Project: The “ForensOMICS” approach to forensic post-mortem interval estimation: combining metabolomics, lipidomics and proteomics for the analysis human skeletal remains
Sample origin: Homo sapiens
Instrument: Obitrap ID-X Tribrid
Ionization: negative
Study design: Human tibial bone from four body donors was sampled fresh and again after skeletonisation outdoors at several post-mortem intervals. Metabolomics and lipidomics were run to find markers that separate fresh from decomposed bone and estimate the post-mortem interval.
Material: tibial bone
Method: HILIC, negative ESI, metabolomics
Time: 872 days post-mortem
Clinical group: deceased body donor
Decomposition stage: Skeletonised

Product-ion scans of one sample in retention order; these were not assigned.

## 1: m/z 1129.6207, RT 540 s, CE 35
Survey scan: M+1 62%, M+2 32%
MAJOR, >30%: 606.0293, 588.5316, 527.8839, 506.5336, 397.7872, 350.1796, 248.9590, 225.2077, 176.8212, 135.9353, 120.9983, 116.1523, 112.9850

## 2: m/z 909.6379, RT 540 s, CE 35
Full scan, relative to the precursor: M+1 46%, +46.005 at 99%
MAJOR, >30%: 909.6447, 854.5045, 362.1340, 337.3027, 335.9305, 183.2318, 145.0507, 102.0086, 101.0259, 96.9595

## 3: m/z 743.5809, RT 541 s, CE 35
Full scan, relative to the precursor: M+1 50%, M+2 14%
MAJOR, >30%: 697.3819, 673.9050, 620.8932, 584.3640, 444.8259, 254.2612
MODERATE, 10-30%: 133.8716, 122.0431, 121.9802, 115.8542, 113.9212, 99.8955, 93.0962, 83.8792, 83.0066

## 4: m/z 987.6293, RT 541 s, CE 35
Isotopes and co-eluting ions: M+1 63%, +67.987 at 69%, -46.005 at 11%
MAJOR, >30%: 941.7833, 174.9552, 146.9604
MODERATE, 10-30%: 941.6820, 480.2740
MINOR, <10%: 348.8952, 104.1011

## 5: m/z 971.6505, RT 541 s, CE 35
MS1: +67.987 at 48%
MAJOR, >30%: 791.1881, 779.9836, 626.6711, 522.6678, 405.7288, 332.3049, 314.8045, 276.8086, 158.9774, 153.0476, 143.8834, 130.9829
MODERATE, 10-30%: 191.8359, 172.8703, 133.1289, 118.1605, 112.9197

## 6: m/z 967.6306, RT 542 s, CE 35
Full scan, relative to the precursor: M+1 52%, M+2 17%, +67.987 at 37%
MAJOR, >30%: 771.6357, 112.9849
MODERATE, 10-30%: 180.9720
MINOR, <10%: 831.6577, 511.9179, 331.1825, 183.9758

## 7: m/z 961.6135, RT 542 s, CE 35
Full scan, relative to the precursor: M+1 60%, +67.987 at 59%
MAJOR, >30%: 174.9551, 146.9603
MINOR, <10%: 893.7996, 448.0610, 409.8654, 366.4263, 355.4170, 164.9817, 118.9657

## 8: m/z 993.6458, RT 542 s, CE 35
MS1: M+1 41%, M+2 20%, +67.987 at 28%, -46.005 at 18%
MAJOR, >30%: 797.6493, 180.9719, 112.9850
MODERATE, 10-30%: 957.5867, 667.0510, 554.8004, 489.7776, 460.6727, 327.9721, 234.9061, 201.0218, 168.0423, 163.8517, 119.1480
MINOR, <10%: 100.9478

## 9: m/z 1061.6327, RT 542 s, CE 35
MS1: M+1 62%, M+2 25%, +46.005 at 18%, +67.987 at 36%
MAJOR, >30%: 495.9688, 416.3819, 295.2194, 248.9594, 204.0162, 172.1682, 142.9596, 127.9623, 123.9465, 122.1241, 122.0447, 112.9850
MODERATE, 10-30%: 114.0407, 105.9936

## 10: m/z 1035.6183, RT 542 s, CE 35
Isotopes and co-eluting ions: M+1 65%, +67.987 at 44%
MAJOR, >30%: 112.9850
MODERATE, 10-30%: 842.1703, 793.9822, 769.1145, 427.8702, 410.2775, 303.9313, 248.9590, 245.8989, 193.9644, 188.8678, 183.0867, 177.8307, 174.0705, 150.1156, 131.9960
MINOR, <10%: 139.1146, 124.8785

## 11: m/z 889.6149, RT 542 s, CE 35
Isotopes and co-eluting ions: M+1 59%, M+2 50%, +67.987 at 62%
MAJOR, >30%: 771.6352, 102.9561
MODERATE, 10-30%: 674.8423, 435.9474, 410.8577, 290.1632, 265.9386, 188.9001
MINOR, <10%: 106.8519

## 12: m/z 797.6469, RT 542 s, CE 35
MAJOR, >30%: 751.5037, 619.4050
MODERATE, 10-30%: 714.1992, 519.1816, 428.8142, 323.2400, 314.9571, 222.1234, 159.1779, 148.9526

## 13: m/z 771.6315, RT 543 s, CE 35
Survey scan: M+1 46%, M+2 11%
MAJOR, >30%: 771.6297, 623.9039, 522.3472, 415.9630, 332.4012
MODERATE, 10-30%: 140.1496, 131.0442, 89.1030

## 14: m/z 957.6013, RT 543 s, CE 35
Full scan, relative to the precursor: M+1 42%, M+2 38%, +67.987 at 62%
MAJOR, >30%: 911.6446, 821.5891, 816.5260, 779.5382, 771.6346, 465.5231, 346.2178, 329.8928, 283.0358, 102.9563
MODERATE, 10-30%: 734.4515, 673.3406, 238.7384, 132.1370

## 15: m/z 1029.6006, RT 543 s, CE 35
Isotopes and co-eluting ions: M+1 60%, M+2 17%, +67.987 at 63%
MAJOR, >30%: 242.9421, 174.9550, 146.9603
MODERATE, 10-30%: 753.3405, 340.7613, 281.8261
MINOR, <10%: 638.0204, 294.7841, 215.9440, 198.1653, 196.0064, 138.8913, 137.0336, 115.9117

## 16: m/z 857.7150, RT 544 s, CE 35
MAJOR, >30%: 797.6514
MODERATE, 10-30%: 168.0423

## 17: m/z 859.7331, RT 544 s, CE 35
MAJOR, >30%: 799.6574
MODERATE, 10-30%: 168.0420
MINOR, <10%: 859.7328, 798.6539, 795.5610, 281.2470

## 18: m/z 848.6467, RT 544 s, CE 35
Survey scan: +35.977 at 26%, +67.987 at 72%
MAJOR, >30%: 798.6548
MODERATE, 10-30%: 848.6443, 771.6277, 168.0422
MINOR, <10%: 465.4476, 394.1596, 367.0040, 345.6899, 206.9468, 192.8985, 181.8612, 127.9581, 125.8667

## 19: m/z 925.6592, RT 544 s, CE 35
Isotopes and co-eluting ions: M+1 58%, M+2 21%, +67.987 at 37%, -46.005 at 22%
MAJOR, >30%: 797.6517, 112.9849
MODERATE, 10-30%: 281.2477
MINOR, <10%: 876.4544, 797.7281, 323.6867, 168.0421, 165.0073

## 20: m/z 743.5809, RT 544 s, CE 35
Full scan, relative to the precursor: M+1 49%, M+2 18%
MAJOR, >30%: 697.3820, 140.0106
MODERATE, 10-30%: 460.3996, 365.9026, 331.9538, 318.3082, 311.2213, 270.0715, 249.0594, 150.9333, 148.8178, 132.0397, 109.0680

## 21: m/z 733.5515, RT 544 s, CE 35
MAJOR, >30%: 687.5751, 687.4330, 627.5175, 555.3371, 465.2862
MODERATE, 10-30%: 608.0740, 506.2617, 456.4840, 353.2824, 343.3057, 139.1460, 115.0142, 106.1043, 102.8834

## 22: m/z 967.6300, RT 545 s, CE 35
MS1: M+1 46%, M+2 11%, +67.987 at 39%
MAJOR, >30%: 771.6357, 112.9850
MODERATE, 10-30%: 878.5663, 615.0461, 547.5963, 515.4996, 180.9720
MINOR, <10%: 265.9030, 254.9045, 126.0046, 121.9445, 116.9168, 105.1305

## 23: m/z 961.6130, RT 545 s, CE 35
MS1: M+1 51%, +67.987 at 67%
MAJOR, >30%: 174.9550, 146.9602
MODERATE, 10-30%: 491.6805, 228.7915, 223.8637, 198.8136, 162.9241
MINOR, <10%: 195.8168, 171.1830, 165.8823, 141.9327, 113.8532, 98.0844, 98.0699, 97.1189

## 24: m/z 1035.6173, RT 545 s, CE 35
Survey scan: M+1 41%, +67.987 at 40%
MAJOR, >30%: 682.5818, 497.5130, 493.9532, 381.3388, 365.8319, 305.2701, 175.8177, 162.2050, 123.9746, 112.9850, 103.9440

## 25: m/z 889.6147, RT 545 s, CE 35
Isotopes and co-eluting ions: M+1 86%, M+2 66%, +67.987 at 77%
MAJOR, >30%: 771.6346, 320.9902, 195.0961, 150.9991, 129.0320, 115.1075, 111.0575, 109.0889, 102.9562, 97.0158

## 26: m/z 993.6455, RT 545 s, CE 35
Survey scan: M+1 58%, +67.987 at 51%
MAJOR, >30%: 947.7192, 797.6514, 112.9850
MODERATE, 10-30%: 809.3113, 690.2204, 582.7112, 545.7522, 457.7109, 235.2443, 221.0384, 180.9724
MINOR, <10%: 165.8835, 122.1526, 111.9239

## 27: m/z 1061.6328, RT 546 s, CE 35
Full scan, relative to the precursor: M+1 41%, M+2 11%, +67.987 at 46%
MAJOR, >30%: 947.7245, 629.4467, 587.3631, 285.2297, 248.9589, 112.9849
MODERATE, 10-30%: 756.0574, 117.8630, 107.0161

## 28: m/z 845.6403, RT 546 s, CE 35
MAJOR, >30%: 839.2361, 799.6461, 639.6904, 378.2148, 368.7048, 335.8550, 287.9336, 283.0815, 266.1520, 128.9371, 127.1447
MODERATE, 10-30%: 129.1099, 99.8590

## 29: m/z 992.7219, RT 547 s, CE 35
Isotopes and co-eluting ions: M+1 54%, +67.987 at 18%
MAJOR, >30%: 946.7163
MINOR, <10%: 962.4266, 664.4603, 622.6094, 511.8594, 426.2223, 331.8633, 256.8645, 218.8332, 192.8495, 170.1322, 155.9278, 151.9935

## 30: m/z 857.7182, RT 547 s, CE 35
MAJOR, >30%: 797.6512
MODERATE, 10-30%: 168.0423
MINOR, <10%: 857.7175, 281.2472
